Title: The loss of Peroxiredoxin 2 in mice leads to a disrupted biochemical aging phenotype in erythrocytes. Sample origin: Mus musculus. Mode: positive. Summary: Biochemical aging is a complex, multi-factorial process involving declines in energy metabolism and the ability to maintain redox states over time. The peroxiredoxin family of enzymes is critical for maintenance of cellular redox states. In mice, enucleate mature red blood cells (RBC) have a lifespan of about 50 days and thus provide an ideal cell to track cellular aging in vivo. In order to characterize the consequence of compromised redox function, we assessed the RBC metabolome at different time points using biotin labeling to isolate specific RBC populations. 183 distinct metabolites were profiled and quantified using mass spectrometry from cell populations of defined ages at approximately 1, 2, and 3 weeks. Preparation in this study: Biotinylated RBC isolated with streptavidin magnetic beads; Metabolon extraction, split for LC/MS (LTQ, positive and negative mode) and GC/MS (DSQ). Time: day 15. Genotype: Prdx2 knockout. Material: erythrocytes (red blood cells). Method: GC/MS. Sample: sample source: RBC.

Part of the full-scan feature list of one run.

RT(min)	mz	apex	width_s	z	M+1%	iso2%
6.55	107.1	8.3e4	1	-	-	-
6.55	182.3	8.2e4	1	-	-	-
6.55	132.1	7.8e4	1	-	-	-
6.55	93.1	7.7e4	1	-	-	-
6.55	144.1	7.7e4	1	-	-	-
6.55	188.3	7.7e4	1	-	-	-
6.55	154.2	7.5e4	1	-	-	-
6.55	99.1	3.0e5	1	-	-	-
6.55	103.1	2.5e5	1	-	-	-
6.55	115.1	2.2e5	1	-	-	-
6.55	168.2	2.2e5	1	-	-	-
6.55	184.2	2.1e5	1	-	-	-
6.55	151.1	2.0e5	2	-	-	-
6.55	117.1	2.0e5	1	-	-	-
6.55	106.0	1.9e5	1	-	-	-
6.55	161.0	1.7e5	1	-	-	-
6.55	105.1	1.6e5	1	-	-	-
6.55	171.1	1.6e5	2	-	-	-
6.55	142.3	1.4e5	1	-	-	-
6.55	80.2	1.3e5	1	-	-	-
6.55	122.3	1.3e5	2	-	-	-
6.55	167.2	1.2e5	1	-	-	-
6.55	172.2	1.1e5	1	-	-	-
6.55	239.1	1.0e5	2	-	-	-
6.55	210.1	1.0e5	1	-	-	-
6.55	190.4	9.9e4	1	-	-	-
6.55	134.1	8.8e4	1	-	-	-
6.55	108.1	8.0e4	2	-	-	-
6.55	279.5	8.0e4	2	-	-	-
6.55	251.4	7.5e4	1	-	-	-
6.55	51.1	7.4e4	1	-	-	-
6.55	120.3	2.2e5	1	-	-	-
6.55	191.2	1.4e5	2	-	-	-
6.55	173.2	1.0e5	2	-	-	-
6.56	119.5	7.9e4	1	-	-	-
6.59	192.2	1.1e5	2	-	-	-
6.60	208.2	1.4e5	2	-	-	-
6.63	146.4	8.5e4	1	-	-	-
6.63	66.1	8.8e4	2	-	-	-
6.63	207.3	2.6e5	2	-	-	-
6.63	206.7	1.5e5	1	-	-	-
6.65	86.1	7.6e4	2	-	-	-
6.65	466.2	9.2e4	2	-	-	-
6.65	285.2	8.3e4	1	-	-	-
6.66	69.1	2.9e5	2	-	-	-
6.66	281.2	2.1e5	2	-	-	-
6.66	267.2	1.0e5	2	-	-	-
6.66	72.3	2.6e5	2	-	-	-
6.66	70.1	2.5e5	2	-	-	-
6.66	96.1	2.4e5	2	-	-	-
6.66	56.1	2.4e5	1	-	-	-
6.66	74.1	1.8e5	2	-	-	-
6.66	120.1	1.8e5	2	1	15	16
6.66	55.1	1.5e5	1	-	-	-
6.66	58.1	1.3e5	1	-	-	-
6.66	76.1	1.1e5	2	-	-	-
6.66	116.1	1.1e5	1	-	-	-
6.66	170.0	1.0e5	1	-	-	-
6.66	59.0	9.0e4	2	-	-	-
6.66	266.8	8.8e4	2	-	-	-
6.66	54.2	8.0e4	2	-	-	-
6.66	139.3	7.1e4	2	-	-	-
6.67	67.2	1.1e5	2	-	-	-
6.68	146.5	1.5e5	2	-	-	-
6.71	221.2	9.9e4	2	-	-	-
6.72	170.2	7.3e4	2	-	-	-
6.72	192.1	8.3e4	1	-	-	-
6.72	110.3	8.3e4	1	-	-	-
6.76	191.1	2.6e5	3	-	-	-
6.76	72.0	2.6e5	2	-	-	-
6.76	281.0	2.1e5	2	-	-	-
6.76	410.2	2.0e5	1	1	43	25
6.76	205.2	1.9e5	3	-	-	-
6.76	151.1	1.8e5	1	1	15	-
6.76	168.2	1.6e5	2	-	-	-
6.76	221.1	1.4e5	1	-	-	-
6.76	211.1	1.1e5	1	1	21	-
6.76	193.1	9.9e4	3	-	-	-
6.76	71.2	8.8e4	1	-	-	-
6.76	297.2	7.9e4	2	-	-	-
6.77	209.1	2.8e5	2	1	18	-
6.77	295.2	2.6e5	2	-	-	-
6.77	225.1	1.5e5	1	1	24	7
6.77	249.0	1.0e5	1	-	-	-
6.77	282.2	8.5e4	3	-	-	-
6.77	229.2	8.2e4	1	1	21	-
6.77	133.0	7.4e4	5	-	-	-
6.77	206.0	1.9e5	2	-	-	-
6.78	279.0	1.9e5	2	-	-	-
6.78	296.3	1.0e5	2	-	-	-
6.78	74.1	3.0e5	3	-	-	-
6.78	77.0	2.8e5	5	-	-	-
6.78	299.1	2.2e5	2	1	34	27
6.78	279.2	1.6e5	2	-	-	-
6.78	211.0	1.3e5	1	-	-	-
6.78	283.2	1.0e5	2	1	24	-
6.78	192.2	9.0e4	3	-	-	-
6.78	210.0	7.7e4	1	-	-	-
6.78	249.0	7.6e4	1	-	-	-
6.79	149.1	1.2e5	1	-	-	-
6.79	146.1	1.1e5	4	-	-	-
6.79	59.0	1.0e5	3	-	-	-
6.79	144.1	9.7e4	1	-	-	-
6.79	298.5	8.0e4	3	-	-	-
6.79	78.2	7.6e4	2	-	-	-
6.79	56.1	1.8e5	1	-	-	-
6.79	119.7	1.8e5	1	-	-	-
6.79	70.0	1.4e5	1	-	-	-
6.79	66.0	1.3e5	2	-	-	-
6.79	194.2	1.3e5	1	-	-	-
6.79	119.1	1.2e5	2	-	-	-
6.79	65.0	1.2e5	1	-	-	-
6.79	107.1	1.1e5	1	-	-	-
6.79	100.1	1.1e5	3	-	-	-
6.79	79.1	1.1e5	1	-	-	-
6.79	92.1	9.3e4	1	-	-	-
6.79	117.8	8.5e4	2	-	-	-
6.79	52.1	7.3e4	1	-	-	-
6.80	120.2	3.1e5	2	-	-	-
6.80	93.1	2.6e5	1	-	-	-
6.80	53.2	1.6e5	1	-	-	-
6.80	67.1	1.5e5	1	-	-	-
6.80	106.1	1.3e5	1	-	-	-
6.80	80.2	9.0e4	1	-	-	-
6.80	81.2	7.8e4	1	-	-	-
6.80	117.2	7.3e4	2	-	-	-
6.81	72.1	1.4e5	3	-	-	-
6.82	76.2	8.0e4	3	-	-	-
6.83	209.1	1.0e5	1	-	-	-
6.83	86.1	2.2e5	1	-	-	-
6.85	133.0	8.6e4	3	-	-	-
6.85	96.1	7.7e4	4	-	-	-
6.85	148.0	1.0e5	7	-	-	-
6.86	245.1	7.0e4	1	-	-	-
6.87	56.1	1.0e5	2	-	-	-
6.87	281.2	1.5e5	1	-	-	-
6.90	191.1	7.3e4	1	-	-	-
6.90	209.2	8.4e4	3	-	-	-
6.91	66.1	7.1e4	3	-	-	-
6.91	203.1	1.8e5	1	-	-	-
6.91	202.2	9.2e4	2	-	-	-
6.92	72.4	3.0e5	2	-	-	-
6.92	217.2	1.4e5	1	-	-	-
6.92	187.7	1.2e5	1	-	-	-
6.92	131.0	1.1e5	2	-	-	-
6.92	117.1	9.7e4	1	-	-	-
6.92	101.1	9.4e4	1	-	-	-
6.92	146.2	8.4e4	3	-	-	-
6.92	216.3	7.7e4	1	-	-	-
6.92	103.0	7.4e4	1	-	-	-
6.92	221.2	7.0e4	2	-	-	-
6.92	100.1	3.1e5	1	-	-	-
6.92	188.2	3.0e5	1	1	19	17
6.92	133.1	2.5e5	1	-	-	-
6.92	59.1	2.1e5	1	-	-	-
6.92	278.2	1.6e5	1	1	21	-
6.92	71.2	1.3e5	2	-	-	-
6.92	58.1	1.2e5	2	-	-	-
6.92	86.1	1.2e5	2	-	-	-
6.92	239.6	1.1e5	1	-	-	-
6.92	132.2	1.1e5	2	-	-	-
6.92	116.2	1.0e5	1	-	-	-
6.92	191.1	9.1e4	1	-	-	-
6.92	306.3	8.0e4	1	-	-	-
6.92	95.9	7.4e4	1	-	-	-
6.92	99.1	7.2e4	1	-	-	-
6.92	71.9	2.5e5	2	-	-	-
6.92	255.2	2.4e5	2	-	-	-
6.92	114.0	1.2e5	1	-	-	-
6.92	57.1	9.6e4	1	-	-	-
6.92	131.8	9.5e4	2	-	-	-
6.92	76.1	8.6e4	4	-	-	-
6.92	70.1	8.3e4	2	-	-	-
6.92	55.1	8.2e4	2	-	-	-
6.92	143.3	7.0e4	2	-	-	-
6.93	240.1	2.4e5	1	-	-	-
6.93	113.1	2.1e5	1	-	-	-
6.93	145.8	9.1e4	2	-	-	-
6.93	255.7	8.6e4	2	-	-	-
6.93	84.1	7.8e4	2	-	-	-
6.94	281.0	9.6e4	5	-	-	-
6.94	215.4	8.2e4	1	-	-	-
6.95	117.1	7.6e4	2	-	-	-
6.97	221.2	1.7e5	1	1	26	19
6.97	74.1	1.4e5	1	-	-	-
6.97	205.9	8.5e4	2	-	-	-
7.00	119.8	7.3e4	2	-	-	-
7.02	164.1	1.4e5	2	-	-	-
7.02	191.0	9.4e4	5	-	-	-
7.02	193.1	7.4e4	4	-	-	-
7.02	96.1	7.5e4	2	-	-	-
7.04	75.0	2.9e5	2	-	-	-
7.04	206.0	7.3e4	2	-	-	-
7.05	216.1	3.4e5	2	1	18	10
7.05	58.1	2.0e5	1	-	-	-
7.05	172.2	1.4e5	1	-	-	-
7.05	126.1	1.3e5	1	1	12	-
7.05	117.1	1.1e5	2	-	-	-
7.05	100.1	1.0e5	1	-	-	-
7.05	130.3	8.9e4	1	-	-	-
7.05	98.2	8.3e4	1	-	-	-
7.05	191.3	7.7e4	2	-	-	-
7.05	131.1	7.5e4	2	-	-	-
7.05	170.3	7.4e4	2	-	-	-
7.05	86.2	8.1e4	3	-	-	-
7.07	281.2	9.8e4	3	-	-	-
7.07	148.1	8.5e4	4	-	-	-
7.08	234.2	1.4e5	1	-	-	-
7.08	69.1	1.9e5	3	-	-	-
7.08	109.1	1.2e5	1	-	-	-
7.08	99.0	1.0e5	1	-	-	-
7.08	137.2	1.0e5	1	-	-	-
7.08	68.2	1.0e5	3	-	-	-
7.08	206.3	8.9e4	4	-	-	-
7.08	54.2	7.4e4	2	-	-	-
7.08	155.3	7.2e4	2	-	-	-
7.10	146.5	9.8e4	1	-	-	-
7.10	209.1	8.4e4	7	-	-	-
7.10	191.1	7.7e4	3	-	-	-
7.10	70.1	7.7e4	4	-	-	-
7.10	111.3	1.4e5	2	-	-	-
7.10	98.2	9.9e4	1	-	-	-
7.10	296.3	9.6e4	2	-	-	-
7.11	96.0	2.8e5	2	-	-	-
7.11	56.2	1.9e5	3	-	-	-
7.11	55.2	9.4e4	3	-	-	-
7.11	120.1	8.2e4	3	-	-	-
7.11	75.9	7.2e4	2	-	-	-
7.11	82.1	7.0e4	3	-	-	-
7.11	217.8	7.4e4	2	-	-	-
7.12	218.3	2.5e5	1	-	-	-
7.12	117.1	1.8e5	1	1	14	17
7.12	101.2	1.1e5	1	-	-	-
7.12	74.1	1.0e5	2	-	-	-
7.12	57.1	7.9e4	3	-	-	-
7.12	133.1	7.4e4	3	-	-	-
7.12	292.1	7.2e4	1	-	-	-
7.12	219.1	1.7e5	1	-	-	-
7.12	291.3	1.0e5	1	-	-	-
7.12	148.1	1.0e5	3	-	-	-
7.12	220.2	9.2e4	1	-	-	-
7.12	72.2	2.0e5	4	-	-	-
7.13	76.3	7.7e4	2	-	-	-
7.15	68.9	1.1e5	3	-	-	-
7.16	76.1	9.3e4	1	-	-	-
7.17	72.7	2.9e5	1	-	-	-
7.18	267.2	7.8e4	4	-	-	-
7.20	72.1	1.4e5	2	-	-	-
7.20	174.1	9.3e4	1	-	-	-
7.20	206.4	9.1e4	2	-	-	-
7.20	124.1	7.5e4	1	-	-	-
7.20	86.1	1.7e5	2	-	-	-
7.21	191.2	1.2e5	2	-	-	-
7.21	209.1	9.8e4	2	-	-	-
7.22	146.6	1.5e5	1	-	-	-
7.25	253.1	1.7e5	2	-	-	-
7.25	113.3	9.9e4	2	-	-	-
7.25	52.2	7.4e4	2	-	-	-
7.25	98.2	3.3e5	1	-	-	-
7.25	68.0	3.1e5	1	-	-	-
7.25	111.1	2.7e5	1	-	-	-
7.25	70.1	2.5e5	1	-	-	-
7.25	96.1	2.4e5	2	-	-	-
7.25	281.1	2.1e5	2	-	-	-
7.25	82.1	2.0e5	1	-	-	-
7.25	177.1	2.0e5	1	1	11	9
7.25	71.2	1.9e5	2	-	-	-
7.25	58.0	1.8e5	2	-	-	-
7.25	163.0	1.7e5	1	1	18	20
7.25	170.2	1.6e5	1	1	20	-
7.25	57.1	1.5e5	1	-	-	-
7.25	95.1	1.4e5	2	-	-	-
7.25	78.0	1.4e5	1	-	-	-
7.25	169.1	1.3e5	2	-	-	-
7.25	139.2	1.3e5	1	-	-	-
7.25	193.1	1.2e5	1	-	-	-
7.25	145.3	1.1e5	1	-	-	-
7.25	133.1	1.0e5	2	-	-	-
7.25	83.4	8.3e4	2	-	-	-
7.25	112.2	7.6e4	2	-	-	-
7.25	168.2	7.5e4	1	-	-	-
7.25	118.1	7.4e4	1	-	-	-
7.25	114.4	7.4e4	1	-	-	-
7.25	67.1	7.2e4	2	-	-	-
7.25	265.9	7.2e4	2	-	-	-
7.25	66.1	7.1e4	2	-	-	-
7.25	183.1	7.1e4	1	-	-	-
7.26	104.1	2.9e5	1	-	-	-
7.26	198.3	2.4e5	2	1	14	7
7.26	55.1	2.4e5	1	-	-	-
7.26	54.1	2.2e5	1	-	-	-
7.26	123.2	1.6e5	1	-	-	-
7.26	120.1	1.5e5	2	-	-	-
7.26	86.1	1.5e5	1	-	-	-
7.26	84.1	1.5e5	2	-	-	-
7.26	59.1	1.3e5	1	-	-	-
7.26	81.0	1.2e5	1	-	-	-
7.26	119.2	1.2e5	2	-	-	-
7.26	146.3	1.2e5	2	-	-	-
7.26	76.0	1.1e5	2	-	-	-
7.26	197.2	1.0e5	1	-	-	-
7.26	110.2	9.4e4	1	-	-	-
7.26	85.1	8.9e4	1	-	-	-
7.26	109.3	8.7e4	2	-	-	-
7.26	137.1	8.5e4	1	-	-	-
7.26	92.2	8.0e4	1	-	-	-
7.26	121.1	7.7e4	1	-	-	-
7.26	191.2	1.2e5	1	-	-	-
7.26	100.1	1.1e5	3	-	-	-
7.29	206.5	9.0e4	2	-	-	-
7.30	373.0	1.3e5	1	-	-	-
7.31	86.1	1.3e5	2	-	-	-
7.33	58.0	1.1e5	1	-	-	-
7.33	209.2	1.0e5	2	-	-	-
7.33	190.8	8.1e4	2	-	-	-
7.36	68.6	7.3e4	2	-	-	-
7.36	86.1	2.1e5	1	-	-	-
7.37	146.3	7.6e4	1	-	-	-
7.39	146.3	1.2e5	2	-	-	-
7.39	96.1	9.7e4	2	-	-	-
7.40	57.1	7.6e4	2	-	-	-
7.41	133.1	8.0e4	1	-	-	-
7.42	74.4	8.2e4	2	-	-	-
7.42	206.3	8.8e4	2	-	-	-
7.42	96.1	8.0e4	3	-	-	-
7.44	72.5	1.5e5	2	-	-	-
7.49	58.2	7.5e4	2	-	-	-
7.50	281.0	8.3e4	1	-	-	-
7.50	133.2	7.7e4	1	-	-	-
7.52	206.6	1.3e5	2	-	-	-
7.52	120.1	7.9e4	1	-	-	-
7.53	159.3	9.5e4	1	-	-	-
7.53	189.1	2.1e5	1	-	-	-
7.53	294.3	1.5e5	1	-	-	-
7.53	279.2	1.4e5	1	1	19	-
7.53	174.2	8.9e4	1	-	-	-
7.53	158.3	7.8e4	2	-	-	-
7.53	137.0	1.6e5	1	-	-	-
7.53	159.1	1.4e5	2	-	-	-
7.53	74.1	7.4e4	5	-	-	-
7.54	146.6	2.1e5	1	-	-	-
7.57	193.1	7.2e4	2	-	-	-
7.58	220.7	7.1e4	1	-	-	-
7.61	69.0	1.0e5	10	-	-	-
7.63	86.2	7.7e4	2	-	-	-
7.65	71.8	8.3e4	3	-	-	-
7.65	209.1	7.4e4	3	-	-	-
7.65	66.1	7.1e4	1	-	-	-
7.66	208.1	1.4e5	3	-	-	-
7.67	174.3	9.8e4	1	-	-	-
7.67	145.8	9.5e4	2	-	-	-
7.67	146.2	1.7e5	2	-	-	-
7.68	70.1	8.8e4	2	-	-	-
7.68	230.2	1.0e5	2	-	-	-
7.68	191.1	7.7e4	1	-	-	-
7.69	163.2	1.8e5	2	1	14	-
7.69	69.2	9.4e4	2	-	-	-
7.69	76.0	1.1e5	2	-	-	-
7.71	72.2	2.0e5	5	-	-	-
7.71	148.2	1.0e5	5	-	-	-
7.74	191.4	8.6e4	1	-	-	-
7.74	206.6	1.6e5	2	-	-	-
7.75	280.8	9.7e4	1	-	-	-
7.75	71.1	3.0e5	2	-	-	-
7.75	72.1	2.8e5	2	-	-	-
7.75	70.1	1.2e5	2	-	-	-
7.75	58.2	1.2e5	2	-	-	-
7.76	327.1	7.7e4	2	-	-	-
7.77	281.1	2.6e5	1	1	26	-
7.77	148.2	1.1e5	1	-	-	-
7.77	146.4	1.1e5	4	-	-	-
7.77	75.0	2.9e5	1	-	-	-
7.77	221.0	1.7e5	1	1	14	-
7.78	140.1	8.6e4	1	-	-	-
7.78	209.1	7.0e4	3	-	-	-
7.82	86.2	1.0e5	1	-	-	-
7.82	151.2	1.0e5	2	-	-	-
7.84	65.0	3.1e5	1	-	-	-
7.84	78.1	2.8e5	1	-	-	-
7.84	103.1	1.3e5	2	-	-	-
7.84	117.1	1.2e5	1	-	-	-
7.84	132.7	1.2e5	1	-	-	-
7.84	119.0	1.0e5	2	-	-	-
7.84	104.7	8.0e4	2	-	-	-
7.84	105.2	2.9e5	1	-	-	-
7.84	77.1	2.8e5	1	-	-	-
7.84	133.2	2.4e5	1	-	-	-
7.84	283.1	2.1e5	1	-	-	-
7.84	55.1	2.0e5	1	-	-	-
7.84	104.1	1.8e5	1	-	-	-
7.84	69.1	1.5e5	2	-	-	-
7.84	168.1	1.4e5	1	1	21	-
7.84	51.1	1.4e5	1	-	-	-
7.84	79.1	1.3e5	1	-	-	-
7.84	59.1	1.3e5	1	-	-	-
7.84	189.2	1.3e5	2	-	-	-
7.84	56.1	1.2e5	1	-	-	-
7.84	119.2	1.2e5	2	-	-	-
7.84	484.3	1.1e5	1	1	47	-
7.84	66.1	9.8e4	2	-	-	-
